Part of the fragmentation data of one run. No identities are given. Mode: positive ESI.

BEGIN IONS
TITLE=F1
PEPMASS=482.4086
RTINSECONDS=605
128.0760 67
138.1339 144
156.0694 85
184.1379 261
185.1395 41
212.1313 90
230.1416 50
368.3530 42
436.4131 999
437.4171 278
438.4287 43
END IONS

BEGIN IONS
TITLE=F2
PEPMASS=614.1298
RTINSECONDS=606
149.0504 176
207.0355 270
223.0675 899
224.0683 221
225.0474 776
226.0482 152
281.0524 380
285.0127 230
299.0628 836
300.0652 204
326.9680 280
341.0189 385
344.9790 495
359.0296 999
360.0292 263
361.0273 187
400.9861 379
415.0350 621
416.0341 218
418.9934 441
419.9932 156
475.0013 337
END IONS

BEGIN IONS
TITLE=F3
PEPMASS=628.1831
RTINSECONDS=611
207.0356 89
223.0672 523
224.0671 85
225.0476 319
226.0455 51
267.0023 196
268.0012 53
281.0541 208
282.0540 55
285.0119 462
286.0114 78
287.0112 56
299.0630 544
300.0648 106
301.0607 60
341.0174 103
355.0698 999
356.0710 371
357.0676 168
359.0279 246
360.0318 60
371.1027 71
END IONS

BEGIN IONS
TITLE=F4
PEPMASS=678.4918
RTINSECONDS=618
239.2385 64
268.2673 75
299.2613 84
313.2747 56
535.4675 111
536.4741 52
537.4873 999
538.4882 347
539.4911 67
END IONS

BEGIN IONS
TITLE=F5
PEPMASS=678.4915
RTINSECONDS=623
239.2410 74
268.2657 106
282.2828 41
299.2600 82
313.2744 59
535.4713 81
536.4736 40
537.4863 999
538.4909 344
539.4903 58
END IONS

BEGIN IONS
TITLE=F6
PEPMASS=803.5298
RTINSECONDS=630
301.1440 144
413.2658 999
414.2669 220
415.2727 41
END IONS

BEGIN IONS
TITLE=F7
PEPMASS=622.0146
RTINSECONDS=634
125.9974 115
269.9401 110
289.9503 98
329.9591 98
331.9572 229
351.9614 102
353.9497 105
373.9613 131
393.9720 269
413.9756 201
415.9764 111
455.9901 163
475.9929 196
477.9887 245
540.0032 999
541.0025 138
558.0135 314
END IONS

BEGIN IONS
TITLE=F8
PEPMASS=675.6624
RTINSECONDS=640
149.0503 46
225.0479 53
226.2227 56
239.2376 82
268.2641 145
282.2820 91
299.0656 61
299.2587 71
300.0631 52
303.3092 170
304.3086 65
313.2763 92
321.3163 352
322.3203 87
338.3430 748
339.3448 218
344.9791 66
401.9873 47
420.9930 47
535.4709 210
537.4873 999
538.4927 165
END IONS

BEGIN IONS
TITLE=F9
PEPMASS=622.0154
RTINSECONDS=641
269.9368 111
287.9495 108
289.9498 125
290.9308 103
309.9534 89
311.9489 98
331.9590 192
351.9658 109
393.9745 203
413.9707 171
415.9742 173
455.9854 154
457.9851 96
475.9947 203
477.9856 282
478.9814 114
505.2802 86
540.0042 999
541.0074 111
558.0159 251
END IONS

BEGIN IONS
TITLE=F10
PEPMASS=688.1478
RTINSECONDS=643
149.0508 209
207.0372 189
223.0685 857
225.0481 478
281.0527 391
285.0136 287
299.0638 999
326.9670 175
341.0175 201
344.9792 352
355.0691 532
356.0740 204
359.0284 447
400.9852 729
401.9833 272
415.0369 724
416.0367 221
418.9940 871
419.9927 315
475.0022 176
489.0552 281
549.4882 442
END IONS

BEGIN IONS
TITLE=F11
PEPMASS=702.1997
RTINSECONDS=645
207.0358 83
223.0676 460
224.0683 79
225.0473 268
267.0028 175
281.0540 265
282.0538 75
285.0125 453
286.0129 86
297.0833 82
299.0636 597
300.0658 135
341.0179 230
355.0713 999
356.0717 344
357.0685 173
359.0299 460
360.0298 141
361.0283 77
371.1010 120
429.0875 121
563.5034 76
END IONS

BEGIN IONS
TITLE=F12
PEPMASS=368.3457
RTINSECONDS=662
116.0799 56
126.0990 233
144.1070 332
158.1242 73
164.1476 68
182.1580 363
183.1558 55
200.1674 999
201.1719 114
284.2936 129
END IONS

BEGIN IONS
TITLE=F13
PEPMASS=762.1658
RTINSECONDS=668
149.0495 301
167.0588 225
223.0678 566
225.0475 429
239.0979 212
281.0537 411
285.0114 225
299.0636 704
300.0628 209
355.0702 664
356.0712 192
359.0292 277
400.9851 844
401.9825 279
402.9830 185
415.0358 381
418.9945 999
419.9947 327
420.9945 180
475.0003 318
489.0516 313
490.0554 194
END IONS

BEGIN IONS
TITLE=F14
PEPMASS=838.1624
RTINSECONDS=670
223.0666 299
281.0576 105
285.0115 135
299.0656 174
326.9658 97
341.0203 332
342.0227 107
343.0098 94
344.9764 212
355.0702 185
357.0539 416
358.0509 156
359.0309 999
360.0308 248
361.0256 155
400.9844 130
415.0377 854
416.0367 293
417.0333 198
418.9931 116
475.0001 147
489.0532 152
END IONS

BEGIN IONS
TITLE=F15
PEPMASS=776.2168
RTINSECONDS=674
223.0671 264
224.0673 49
225.0489 83
267.0027 98
281.0539 180
285.0115 225
286.0120 60
297.0850 65
299.0636 383
300.0637 94
301.0610 46
341.0193 138
342.0180 51
355.0701 999
356.0702 301
357.0696 161
359.0298 303
360.0300 66
361.0277 71
371.1023 151
415.0375 46
429.0873 153
END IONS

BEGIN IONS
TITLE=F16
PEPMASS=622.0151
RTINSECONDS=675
287.9517 116
291.9478 125
331.9549 174
351.9592 126
393.9722 280
413.9796 266
415.9709 127
455.9938 193
475.9864 298
477.9847 425
540.0058 999
541.0082 129
558.0192 384
559.0120 148
END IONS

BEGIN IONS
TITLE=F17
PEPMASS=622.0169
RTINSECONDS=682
289.9481 166
313.1825 212
393.9685 309
455.9804 160
475.9963 211
477.9870 386
537.3085 165
540.0013 999
558.0158 406
END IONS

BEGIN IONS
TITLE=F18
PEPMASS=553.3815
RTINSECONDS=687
263.2010 52
313.1827 999
314.1855 146
553.3874 105
END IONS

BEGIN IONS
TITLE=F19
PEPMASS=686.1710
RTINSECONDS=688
207.0364 163
223.0685 719
224.0677 122
225.0468 370
226.0480 81
267.0006 138
281.0550 373
282.0534 116
283.0470 56
285.0124 323
297.0853 96
299.0638 999
300.0659 170
301.0628 118
341.0181 91
355.0700 976
356.0709 365
357.0686 152
359.0304 129
371.1015 61
373.0856 63
429.0893 109
END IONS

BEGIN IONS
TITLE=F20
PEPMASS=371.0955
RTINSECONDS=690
130.1669 60
256.2680 55
312.3281 251
313.3269 73
368.3899 999
369.3956 344
END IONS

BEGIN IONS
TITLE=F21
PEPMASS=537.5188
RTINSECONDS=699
281.0574 75
281.3038 118
282.2824 999
283.2849 154
299.0627 275
299.3128 109
300.0665 55
344.9810 76
END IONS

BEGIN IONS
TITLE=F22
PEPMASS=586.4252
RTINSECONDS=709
306.1251 76
362.1892 166
418.2487 302
419.2555 125
474.3124 999
475.3139 310
476.3210 49
530.3743 324
531.3792 107
END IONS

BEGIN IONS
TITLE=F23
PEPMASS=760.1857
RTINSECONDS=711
207.0360 95
223.0676 610
224.0677 66
225.0490 250
226.0478 58
267.0026 122
281.0537 259
282.0541 63
285.0124 308
286.0114 54
297.0850 75
299.0636 620
300.0647 150
301.0622 54
341.0176 56
355.0713 999
356.0717 304
357.0688 189
359.0288 118
371.1022 116
372.1037 46
429.0871 83
END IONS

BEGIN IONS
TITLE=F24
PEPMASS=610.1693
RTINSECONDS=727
147.0730 72
149.0509 81
167.0605 104
221.0881 180
239.0985 354
240.0972 72
267.0041 240
281.0545 157
282.0518 84
285.0114 490
286.0132 116
299.0625 401
300.0675 129
301.0611 83
344.9777 69
355.0706 999
356.0704 323
357.0696 153
400.9875 136
415.0364 99
418.9953 162
419.9990 103
END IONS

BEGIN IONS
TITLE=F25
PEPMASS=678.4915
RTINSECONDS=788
239.2393 52
268.2663 84
299.2570 60
313.2793 58
535.4733 104
536.4755 48
537.4875 999
538.4902 376
539.4984 41
END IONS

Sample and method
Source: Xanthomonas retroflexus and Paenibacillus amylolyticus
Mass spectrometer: microTOF LC
Time: 24 h
Extract: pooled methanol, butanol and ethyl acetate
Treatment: co-culture interaction zone
Medium: 50% tryptic soy agar
Study: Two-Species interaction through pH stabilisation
